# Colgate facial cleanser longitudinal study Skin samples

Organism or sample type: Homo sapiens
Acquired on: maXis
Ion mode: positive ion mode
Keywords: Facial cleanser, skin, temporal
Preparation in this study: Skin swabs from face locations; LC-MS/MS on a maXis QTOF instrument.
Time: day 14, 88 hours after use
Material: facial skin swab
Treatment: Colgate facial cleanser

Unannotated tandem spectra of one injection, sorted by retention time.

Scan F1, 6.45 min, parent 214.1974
81.0690	0.20
85.1061	0.34
109.0973	0.22
111.1134	0.14
114.0900	0.72
128.1063	0.77
129.1075	0.55
142.1196	0.64
143.9924	0.16
156.1258	0.19
170.1535	0.27
181.1612	0.21
182.1510	0.23
183.1587	0.22
185.1807	0.18
187.1027	0.23
204.0262	0.20
210.2061	0.24
214.1998	1.00

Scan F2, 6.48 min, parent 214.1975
83.0482	0.65
98.9634	0.16
123.1103	0.57
128.1077	1.00
143.1023	0.48
146.9786	0.38
163.0386	0.60
167.9510	0.57
173.1029	0.69
182.1563	0.62
184.1610	0.36
187.1095	0.73

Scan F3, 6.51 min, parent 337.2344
162.0770	0.12
207.1046	0.06
229.1361	0.03
241.0978	0.07
271.0893	0.09
279.1894	0.06
282.2509	0.09
291.1932	0.05
296.0921	0.10
303.2233	0.06
314.1351	0.03
317.2419	0.06
319.2137	0.06
321.2502	0.06
335.0570	0.09
335.1877	0.07
335.2372	0.07
337.2323	1.00

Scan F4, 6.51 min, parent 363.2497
84.0858	0.14
110.1069	0.15
125.0996	0.11
128.9976	0.14
184.0774	0.21
187.1102	0.10
230.1240	0.14
266.2530	0.18
281.2447	0.18
315.2042	0.19
321.2380	0.12
322.2131	0.15
327.1557	0.14
337.1073	0.15
343.2550	0.11
345.1274	0.16
348.3201	0.15
361.1812	0.21
361.2091	0.10
361.2530	0.21
361.2824	0.17
363.2525	1.00

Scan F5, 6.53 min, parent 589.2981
89.0625	0.05
102.0661	0.02
133.0844	0.03
177.1075	0.08
221.1343	0.03
232.1296	0.03
239.1499	0.04
252.1440	0.02
272.2561	0.02
279.2315	0.03
283.1640	0.02
283.2589	0.04
286.2436	0.03
321.2567	0.03
327.2169	0.02
421.2964	0.02
469.3456	0.11
470.3593	0.02
509.4055	0.21
510.3444	0.03
510.4121	0.13
589.2999	1.00

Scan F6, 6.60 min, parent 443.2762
107.0697	0.85
151.0996	0.23
169.0209	0.11
171.1022	0.17
187.0226	0.51
187.0442	0.13
191.1776	0.17
197.1839	0.13
198.1939	0.15
209.1868	0.52
210.1889	0.11
227.1969	0.23
257.0693	0.11
289.1252	0.15
299.2366	0.11
303.2860	1.00
304.2903	0.17
328.1547	0.11
347.3100	0.46
383.2414	0.62
423.3523	0.11
443.2789	0.16

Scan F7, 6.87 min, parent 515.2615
133.0868	0.08
239.1481	0.14
285.2803	0.06
435.3682	1.00
436.3696	0.29
513.3572	0.14
515.2617	0.63

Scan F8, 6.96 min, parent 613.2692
160.9850	0.04
177.1138	0.07
205.0116	0.08
221.1379	0.05
249.0428	0.05
275.0549	0.04
283.2626	0.07
445.2600	0.11
489.2902	0.06
490.2965	0.04
531.3228	0.06
533.3137	1.00
534.3172	0.21
535.3193	0.10
597.4545	0.06
613.2717	0.69

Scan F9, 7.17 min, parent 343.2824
109.1038	0.53
110.1074	0.27
121.1033	0.21
151.1527	0.27
165.1227	0.25
177.1708	0.18
205.1509	0.18
233.2225	0.51
234.2226	0.19
236.2079	0.20
240.2301	0.68
241.2367	0.50
251.2361	1.00
252.2394	0.51
257.1488	0.21
265.2569	0.22
283.2411	0.22
325.2735	0.50
327.2869	0.21
341.1653	0.27
341.2666	0.37
341.3348	0.25

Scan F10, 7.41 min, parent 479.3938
89.0568	0.13
125.1284	0.21
131.0665	0.16
133.0858	0.39
155.1740	0.11
177.1120	0.43
195.1227	0.12
219.2129	0.14
221.1328	0.30
239.1511	0.11
241.2507	0.18
261.2194	0.16
283.1772	0.66
285.2689	0.14
286.2821	0.16
305.2263	0.12
329.3036	0.20
339.2230	0.13
383.3246	0.36
397.3310	0.33
477.3053	0.18
479.3869	1.00

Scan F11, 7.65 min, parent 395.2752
132.0914	0.03
173.0116	0.03
187.0136	0.03
223.0954	0.04
311.1600	0.05
325.1393	0.04
327.1579	0.06
327.2082	0.03
329.1784	0.16
339.3355	0.03
347.1860	0.21
348.1847	0.12
349.1836	0.04
353.2912	0.08
365.1925	0.05
367.1926	0.04
370.1999	0.06
372.2040	0.09
374.1994	0.04
393.2563	0.03
393.3029	0.35
395.2766	1.00

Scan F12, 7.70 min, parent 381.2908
97.0642	0.63
107.0875	0.41
109.0977	0.46
141.0924	0.36
181.0873	0.43
195.1158	0.26
203.1828	0.57
209.0804	0.39
239.1750	0.29
249.1911	0.50
255.2258	0.31
262.1398	0.33
269.2500	0.41
294.1424	0.28
319.2768	0.27
339.1820	0.34
357.2107	0.28
366.3684	0.38
379.1701	0.38
379.2256	0.33
379.2779	1.00
379.3158	0.30

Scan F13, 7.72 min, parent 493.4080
89.0615	0.20
112.1151	0.08
113.1349	0.21
133.0871	0.52
159.1162	0.11
177.1107	0.25
178.1148	0.10
209.0865	0.07
221.1340	0.09
233.1792	0.09
258.7880	0.07
283.1783	0.48
283.3270	0.08
296.2313	0.08
299.2899	0.16
300.2993	0.12
325.2300	0.08
343.3217	0.09
344.3149	0.09
433.2534	0.09
491.3398	0.40
493.4132	1.00

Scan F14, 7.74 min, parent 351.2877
85.0646	0.08
97.0285	0.08
141.1306	0.06
159.1173	0.07
161.1257	0.05
175.1555	0.07
177.1306	0.07
182.1615	0.10
191.1838	0.06
217.0408	0.06
269.2281	0.05
274.2564	0.07
287.2373	0.11
291.2656	0.06
293.1394	0.06
305.2479	0.31
309.1407	0.05
311.0930	0.06
334.2949	0.07
349.1573	0.06
349.2689	1.00
351.2842	0.75

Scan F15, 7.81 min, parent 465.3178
89.0567	0.02
153.0527	0.03
157.8916	0.01
187.0949	0.01
221.1394	0.01
264.1468	0.01
281.2400	0.01
313.2713	0.03
314.2725	0.02
377.2184	0.02
396.2006	0.01
407.3283	0.21
408.3361	0.04
423.2054	0.01
423.3195	0.01
444.3762	0.01
446.3908	0.01
448.3282	0.01
462.3222	0.01
463.1559	0.01
463.3310	0.02
465.3169	1.00

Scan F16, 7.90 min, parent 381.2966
85.0693	0.08
109.1015	0.37
112.0827	0.15
171.1012	0.08
189.1690	0.10
199.1406	0.07
207.1021	0.08
209.0732	0.08
237.2134	0.03
251.1599	0.09
259.2353	0.07
264.1556	0.08
275.2398	0.07
285.2657	0.14
339.1880	0.06
363.3253	0.16
365.3214	0.08
379.1399	0.11
379.3030	0.11
381.3007	1.00

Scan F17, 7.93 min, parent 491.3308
102.0571	0.06
122.1037	0.10
133.0852	0.06
143.1153	0.08
153.0486	0.05
227.1302	0.05
235.1295	0.05
236.0154	0.05
267.2536	0.07
271.0086	0.04
285.1470	0.06
297.2736	0.04
325.1393	0.04
379.1697	0.04
405.2784	0.06
432.3631	0.06
433.3478	0.04
489.2195	0.06
489.3016	0.05
489.3498	0.04
489.3884	0.09
491.3330	1.00

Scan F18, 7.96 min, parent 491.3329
109.1041	0.05
133.1009	0.08
137.0955	0.06
143.1041	0.06
153.0467	0.05
163.0725	0.04
187.1730	0.08
188.1022	0.05
219.1732	0.03
249.1875	0.03
268.2178	0.04
313.1344	0.04
339.2902	0.04
340.2869	0.07
373.1234	0.06
407.3106	0.04
419.2636	0.04
458.3887	0.05
473.2350	0.06
474.2301	0.03
489.3500	0.04
491.3342	1.00

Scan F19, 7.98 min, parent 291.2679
91.0489	0.09
95.0869	0.13
123.1195	0.11
137.0566	0.09
137.1244	0.13
152.1597	0.06
177.1625	0.04
189.1612	0.15
195.1333	0.08
237.1102	0.07
243.1932	0.10
247.0123	0.03
273.1331	0.09
273.2493	0.08
291.2699	1.00

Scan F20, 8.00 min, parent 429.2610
93.0704	0.04
134.1044	0.02
191.1317	0.02
191.1884	0.02
253.2171	0.02
284.2450	0.02
311.2908	0.02
324.3249	0.12
325.2993	0.02
333.2333	0.02
337.1299	0.03
353.1924	0.02
369.2151	0.02
383.3048	0.02
385.2260	0.02
387.1665	0.02
387.2330	0.03
390.1961	0.02
409.3418	0.02
427.1885	0.02
427.3043	0.04
429.2617	1.00

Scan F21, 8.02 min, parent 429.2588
97.0645	0.09
167.0951	0.17
203.1797	0.11
211.2092	0.12
224.0538	0.09
235.0529	0.09
235.1545	0.12
239.0918	0.09
312.2770	0.10
317.0708	0.09
324.3228	0.21
325.3308	0.12
383.2971	0.13
387.3270	0.12
411.3259	0.10
413.3405	0.12
427.1917	0.09
427.2967	0.21
427.3705	0.13
427.4030	0.09
427.4737	0.10
429.2593	1.00

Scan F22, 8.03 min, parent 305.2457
126.9393	0.21
131.0817	0.06
163.1333	0.17
175.1119	0.18
221.1574	0.17
249.1833	0.11
263.0792	0.07
265.2171	0.27
303.2271	1.00
305.2426	0.65

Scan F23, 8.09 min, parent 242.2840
241.1128	0.04
241.2104	0.07
242.2488	0.07
242.2852	1.00

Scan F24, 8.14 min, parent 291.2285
101.0735	0.91
185.1106	0.39
191.0736	1.00
227.2035	0.58
243.0888	0.86
261.2188	0.40

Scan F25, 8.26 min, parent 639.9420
89.0653	0.72
95.0155	1.00
177.1123	0.57
197.2255	0.59
202.0587	0.54
213.1527	0.80
227.1350	0.53
239.2359	0.58
249.1506	0.53
253.1175	0.94
261.1071	0.55
283.2658	0.96
287.1450	0.54
295.0235	0.53
341.3473	0.84
347.1788	0.82
402.7966	0.71
416.2563	0.55
435.3682	0.60
623.4028	0.55
637.4245	0.61
639.9388	0.64

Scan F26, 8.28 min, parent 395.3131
149.0251	0.06
226.2191	0.04
235.7287	0.01
254.7314	0.02
267.1180	0.04
272.2570	0.07
286.2717	0.03
312.2294	0.06
335.2252	0.05
355.8414	0.06
367.2064	0.08
376.3178	0.04
393.2125	0.06
393.2585	0.05
393.2980	0.17
393.3860	0.03
395.3119	1.00

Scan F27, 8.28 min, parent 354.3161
85.0471	0.13
109.1059	0.14
113.1305	0.19
168.1482	0.17
175.1427	0.15
218.2005	0.14
253.2118	0.14
265.2534	0.15
294.2917	0.13
296.2663	0.15
297.1790	0.16
309.2793	0.10
311.3020	0.11
314.2962	0.11
327.2824	0.13
331.3062	1.00
331.7839	0.11
332.3105	0.38
338.3404	0.23
349.3276	0.17
352.2860	0.14
354.3189	0.40

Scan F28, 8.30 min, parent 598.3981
89.0612	0.02
97.1023	0.02
133.0892	0.03
155.1810	0.02
157.1234	0.02
168.1127	0.02
177.1130	0.07
188.0989	0.02
192.1225	0.02
196.0145	0.02
221.1415	0.02
254.1460	0.03
333.1905	0.03
380.2791	0.02
385.3623	0.02
556.0196	0.02
587.9023	0.04
595.4759	0.04
595.9091	0.04
596.4197	0.08
596.4919	0.02
598.3954	1.00

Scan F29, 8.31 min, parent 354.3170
97.0991	0.27
99.0800	0.24
117.0686	0.23
123.1189	0.18
125.0949	0.17
131.0735	0.20
163.1458	0.15
213.1820	0.44
231.1516	0.15
275.2787	0.20
276.2655	0.22
291.2652	0.20
306.1766	0.20
309.2740	0.25
311.1879	0.16
311.2923	0.29
313.2885	0.37
327.2894	0.75
331.3090	0.69
332.3034	0.22
337.8213	0.16
354.3217	1.00

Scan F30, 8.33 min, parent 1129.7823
89.0596	0.10
177.1667	0.08
225.0032	0.04
268.2422	0.05
293.2137	0.07
300.3101	0.06
387.0032	0.05
447.1452	0.06
467.2754	0.05
543.3353	0.06
557.3478	0.04
645.4745	0.06
735.4523	0.05
772.4716	0.06
793.4080	0.04
959.6376	0.05
973.6716	0.07
1034.0172	0.07
1041.7153	0.08
1042.7043	0.05
1125.6902	0.04
1129.7896	1.00
